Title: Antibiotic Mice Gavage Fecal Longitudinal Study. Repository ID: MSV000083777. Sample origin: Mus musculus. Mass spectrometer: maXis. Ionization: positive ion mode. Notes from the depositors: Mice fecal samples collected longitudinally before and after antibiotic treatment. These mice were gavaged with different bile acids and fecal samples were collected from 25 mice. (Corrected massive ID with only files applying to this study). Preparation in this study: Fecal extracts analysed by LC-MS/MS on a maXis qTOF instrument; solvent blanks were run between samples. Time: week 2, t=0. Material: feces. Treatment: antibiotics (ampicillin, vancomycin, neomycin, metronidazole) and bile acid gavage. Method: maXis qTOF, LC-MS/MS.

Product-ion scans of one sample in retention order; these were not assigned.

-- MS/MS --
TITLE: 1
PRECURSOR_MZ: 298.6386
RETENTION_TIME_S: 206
mass/charge, int
110.072, 53
111.076, 14
114.103, 6
117.035, 12
123.058, 6
136.047, 10
144.101, 4
145.027, 64
146.031, 7
149.054, 8
150.063, 5
156.077, 14
160.044, 6
177.054, 100
178.058, 18
203.124, 5
225.093, 5
251.146, 6

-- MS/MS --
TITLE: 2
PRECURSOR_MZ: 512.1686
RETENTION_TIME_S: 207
mass/charge, int
106.067, 100
107.069, 12
114.000, 14
144.068, 12
148.075, 42
160.044, 88
162.056, 15
164.053, 14
174.054, 36
176.069, 29
177.056, 17
185.078, 11
189.068, 15
192.048, 68
212.071, 14
259.086, 11
392.125, 12
428.122, 14

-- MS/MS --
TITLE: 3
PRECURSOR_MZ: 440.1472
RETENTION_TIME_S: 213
mass/charge, int
106.065, 21
160.045, 15
173.070, 30
177.057, 13
184.072, 53
187.145, 20
201.054, 77
202.057, 16
220.142, 11
256.057, 20
259.079, 14
263.070, 26
291.064, 27
296.102, 13
297.113, 13
323.089, 100
324.095, 33
422.161, 15

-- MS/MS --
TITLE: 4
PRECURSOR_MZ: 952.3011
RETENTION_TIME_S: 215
mass/charge, int
160.042, 100
161.049, 8
162.038, 6
177.055, 30
187.058, 2
190.046, 2
191.080, 18
207.066, 2
263.135, 2
339.107, 31
340.106, 4
341.105, 3
350.116, 51
351.117, 10
352.117, 5
585.179, 2
603.217, 2
801.797, 2

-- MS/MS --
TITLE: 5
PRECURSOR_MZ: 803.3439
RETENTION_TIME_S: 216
mass/charge, int
160.044, 64
191.081, 17
204.097, 6
205.116, 5
211.109, 6
259.161, 7
292.201, 58
293.206, 11
308.196, 9
309.205, 5
323.129, 5
350.118, 21
437.202, 6
439.180, 12
454.231, 100
455.240, 26
456.258, 8
457.240, 5

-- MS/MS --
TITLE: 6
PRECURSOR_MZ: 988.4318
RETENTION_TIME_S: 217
mass/charge, int
160.042, 33
263.138, 43
323.160, 20
350.119, 18
359.180, 21
377.191, 20
470.229, 29
477.265, 14
506.248, 15
524.254, 13
555.279, 27
585.290, 46
586.295, 20
603.302, 13
621.314, 84
622.318, 29
639.323, 100
640.330, 43

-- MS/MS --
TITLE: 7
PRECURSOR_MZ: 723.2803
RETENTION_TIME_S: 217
mass/charge, int
116.072, 5
160.042, 100
161.045, 12
162.042, 9
163.073, 5
170.061, 5
190.050, 7
191.082, 11
199.098, 5
207.065, 9
208.065, 8
211.148, 5
213.126, 10
235.092, 5
331.123, 5
350.116, 8
372.102, 6
721.305, 6

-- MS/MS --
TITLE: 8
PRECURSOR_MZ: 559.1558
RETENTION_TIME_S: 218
mass/charge, int
109.029, 2
116.070, 3
127.041, 2
133.057, 2
146.061, 5
162.055, 100
163.059, 8
177.057, 4
190.049, 26
191.053, 3
208.059, 12
215.141, 2
221.128, 3
251.136, 4
257.091, 2
269.151, 5
316.077, 4
330.168, 2

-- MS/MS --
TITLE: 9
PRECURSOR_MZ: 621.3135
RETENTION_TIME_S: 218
mass/charge, int
116.073, 8
177.056, 25
207.064, 11
220.117, 9
263.138, 18
265.151, 9
295.164, 14
331.953, 15
351.961, 9
393.968, 17
413.973, 11
415.974, 13
455.990, 15
457.984, 9
475.995, 18
477.992, 34
540.007, 100
558.020, 32

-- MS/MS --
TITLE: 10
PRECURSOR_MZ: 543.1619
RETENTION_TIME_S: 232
mass/charge, int
128.050, 4
144.105, 3
146.060, 100
147.038, 5
147.063, 10
155.120, 5
162.053, 16
174.057, 23
175.056, 6
187.110, 4
191.055, 4
192.065, 21
195.065, 4
204.095, 4
208.062, 4
210.139, 4
211.140, 7
213.121, 4

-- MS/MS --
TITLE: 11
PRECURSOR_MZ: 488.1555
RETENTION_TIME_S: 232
mass/charge, int
116.072, 7
120.082, 7
146.031, 7
146.059, 100
147.056, 10
174.053, 24
177.053, 42
183.148, 11
192.062, 8
192.170, 8
197.077, 18
201.088, 6
211.145, 10
217.133, 14
245.129, 8
248.126, 6
263.097, 7
280.130, 11

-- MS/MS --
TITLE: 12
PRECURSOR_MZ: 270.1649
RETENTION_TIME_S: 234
mass/charge, int
84.083, 4
91.054, 8
112.111, 8
113.117, 5
119.048, 14
120.051, 7
121.101, 4
129.140, 7
147.044, 100
148.050, 15
150.064, 5
155.115, 14
156.114, 6
163.074, 13
165.052, 5
184.072, 6
189.123, 4
191.070, 65

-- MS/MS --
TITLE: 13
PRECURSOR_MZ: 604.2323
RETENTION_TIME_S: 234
mass/charge, int
116.073, 7
120.071, 6
145.027, 18
146.057, 6
162.056, 8
177.053, 100
178.056, 24
197.133, 9
200.088, 13
230.122, 8
235.107, 7
248.128, 9
263.133, 16
265.149, 28
295.159, 6
326.203, 6
327.160, 6
347.093, 6

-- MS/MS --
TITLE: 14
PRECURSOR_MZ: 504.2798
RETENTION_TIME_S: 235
mass/charge, int
120.079, 10
147.046, 12
175.037, 8
177.054, 9
228.047, 100
256.045, 17
265.128, 8
331.070, 17
357.261, 15
372.268, 11
401.255, 11
402.253, 8
416.266, 47
417.271, 14
442.282, 8
458.278, 18
462.269, 28
504.275, 29

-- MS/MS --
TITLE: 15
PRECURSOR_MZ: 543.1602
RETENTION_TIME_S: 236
mass/charge, int
109.030, 4
110.073, 3
117.075, 4
120.080, 5
128.044, 4
146.059, 100
147.064, 10
156.075, 3
162.054, 21
174.055, 26
177.053, 8
187.109, 3
192.065, 15
208.062, 5
287.146, 5
301.179, 3
463.194, 6
464.196, 3

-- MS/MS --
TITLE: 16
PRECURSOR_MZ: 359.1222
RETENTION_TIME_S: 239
mass/charge, int
106.067, 34
114.037, 43
115.023, 12
128.052, 13
130.068, 12
146.061, 18
157.072, 11
160.042, 100
173.072, 23
174.058, 31
175.085, 24
201.062, 14
213.069, 12
251.121, 13
259.069, 16
289.099, 13
324.148, 14
333.085, 15

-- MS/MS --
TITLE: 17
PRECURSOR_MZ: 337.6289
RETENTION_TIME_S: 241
mass/charge, int
110.071, 6
126.023, 6
130.063, 7
145.030, 15
147.090, 7
148.065, 5
160.046, 11
171.121, 5
175.089, 7
177.055, 100
178.032, 5
178.057, 7
185.137, 6
190.056, 7
206.126, 5
228.080, 6
272.057, 8
330.137, 5

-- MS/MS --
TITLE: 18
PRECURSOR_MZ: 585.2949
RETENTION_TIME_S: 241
mass/charge, int
108.042, 5
120.083, 9
122.059, 15
138.054, 9
144.099, 5
165.062, 6
166.049, 100
167.051, 5
177.053, 12
181.099, 6
190.052, 5
213.119, 6
215.133, 5
295.163, 17
296.174, 6
297.160, 7
325.150, 6
585.300, 15

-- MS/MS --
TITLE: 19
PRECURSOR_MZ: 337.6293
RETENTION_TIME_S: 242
mass/charge, int
106.066, 6
114.035, 9
116.070, 6
117.034, 6
120.079, 8
145.029, 30
146.063, 10
147.047, 6
149.060, 7
160.043, 20
163.042, 9
174.060, 8
175.070, 6
177.028, 10
177.055, 100
178.045, 6
189.071, 8
201.064, 8

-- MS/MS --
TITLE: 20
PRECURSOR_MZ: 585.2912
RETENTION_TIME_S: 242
mass/charge, int
116.070, 10
120.082, 13
137.058, 9
138.054, 12
166.048, 100
170.115, 9
184.070, 6
210.074, 6
213.126, 17
233.163, 8
271.113, 8
295.165, 28
296.176, 7
297.157, 11
323.158, 12
541.267, 8
558.006, 10
585.294, 18

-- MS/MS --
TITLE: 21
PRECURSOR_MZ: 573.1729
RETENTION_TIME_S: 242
mass/charge, int
102.053, 6
134.046, 5
147.044, 6
162.055, 100
163.057, 6
175.041, 12
177.057, 11
187.082, 6
190.050, 28
191.048, 7
207.065, 55
208.060, 19
222.076, 7
223.075, 5
248.105, 9
251.185, 6
400.150, 6
502.296, 8

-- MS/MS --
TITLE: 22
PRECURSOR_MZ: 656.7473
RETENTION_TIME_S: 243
mass/charge, int
126.023, 8
160.044, 10
177.053, 12
191.083, 10
207.061, 10
324.134, 26
334.120, 14
337.254, 31
338.259, 11
341.163, 8
462.266, 100
463.269, 21
464.268, 8
480.280, 33
481.279, 8
514.213, 44
515.214, 8
524.198, 15

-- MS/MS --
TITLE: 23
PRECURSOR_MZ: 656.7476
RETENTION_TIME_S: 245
mass/charge, int
160.044, 8
174.059, 9
319.242, 6
324.137, 34
325.143, 8
337.251, 34
462.264, 100
463.269, 33
480.273, 28
481.295, 12
483.171, 10
484.269, 8
485.267, 6
498.282, 12
514.211, 26
515.219, 11
524.200, 14
599.333, 11

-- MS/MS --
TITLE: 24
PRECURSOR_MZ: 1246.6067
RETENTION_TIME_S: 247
mass/charge, int
168.072, 5
207.065, 11
212.043, 5
221.069, 5
237.105, 5
308.100, 5
334.097, 7
352.089, 6
353.104, 7
462.271, 9
489.306, 5
615.342, 5
633.358, 6
651.363, 100
652.364, 20
687.199, 7
703.194, 5
900.176, 4

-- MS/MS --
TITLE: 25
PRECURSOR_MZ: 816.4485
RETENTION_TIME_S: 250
mass/charge, int
126.019, 9
167.036, 12
177.055, 58
207.059, 10
229.153, 31
245.084, 7
291.082, 13
331.039, 8
331.079, 100
332.085, 25
425.268, 14
462.265, 19
463.266, 7
480.274, 20
481.275, 8
489.231, 6
507.115, 11
588.301, 7

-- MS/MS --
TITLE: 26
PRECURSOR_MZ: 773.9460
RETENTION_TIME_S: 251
mass/charge, int
126.023, 9
337.255, 4
355.264, 4
450.272, 3
462.268, 23
463.272, 6
464.271, 3
476.242, 5
480.276, 100
481.279, 32
482.278, 10
483.288, 2
494.266, 2
498.286, 22
499.290, 6
500.285, 3
516.292, 7
517.305, 3

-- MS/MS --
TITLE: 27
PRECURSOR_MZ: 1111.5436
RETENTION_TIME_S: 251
mass/charge, int
177.055, 11
178.053, 6
462.271, 45
463.273, 16
480.276, 100
481.284, 21
482.276, 10
483.276, 7
498.211, 7
498.291, 64
499.290, 16
500.291, 12
516.293, 35
517.292, 9
593.318, 7
597.255, 7
1013.580, 7
1031.603, 8

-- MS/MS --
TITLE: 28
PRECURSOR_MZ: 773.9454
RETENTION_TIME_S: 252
mass/charge, int
126.023, 7
337.252, 3
338.254, 1
355.260, 3
450.266, 1
462.268, 22
463.272, 6
464.268, 3
465.260, 1
480.277, 100
481.279, 29
482.281, 7
483.295, 1
494.257, 1
498.288, 23
499.292, 6
500.290, 3
516.298, 7

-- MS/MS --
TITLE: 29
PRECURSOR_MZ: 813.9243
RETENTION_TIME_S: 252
mass/charge, int
126.019, 6
177.055, 12
295.215, 5
301.111, 18
319.195, 5
337.254, 8
462.266, 48
463.271, 13
480.277, 100
481.282, 33
482.284, 12
483.289, 6
498.288, 60
499.292, 13
500.289, 9
516.293, 8
516.328, 5
579.258, 9

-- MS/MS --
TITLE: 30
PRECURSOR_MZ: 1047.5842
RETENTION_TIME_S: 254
mass/charge, int
207.063, 22
460.242, 24
462.269, 19
463.264, 16
478.255, 40
479.268, 17
480.271, 75
481.281, 17
496.276, 45
497.267, 16
498.293, 22
499.286, 15
514.283, 42
532.291, 100
533.295, 23
534.296, 18
538.278, 27
540.277, 12
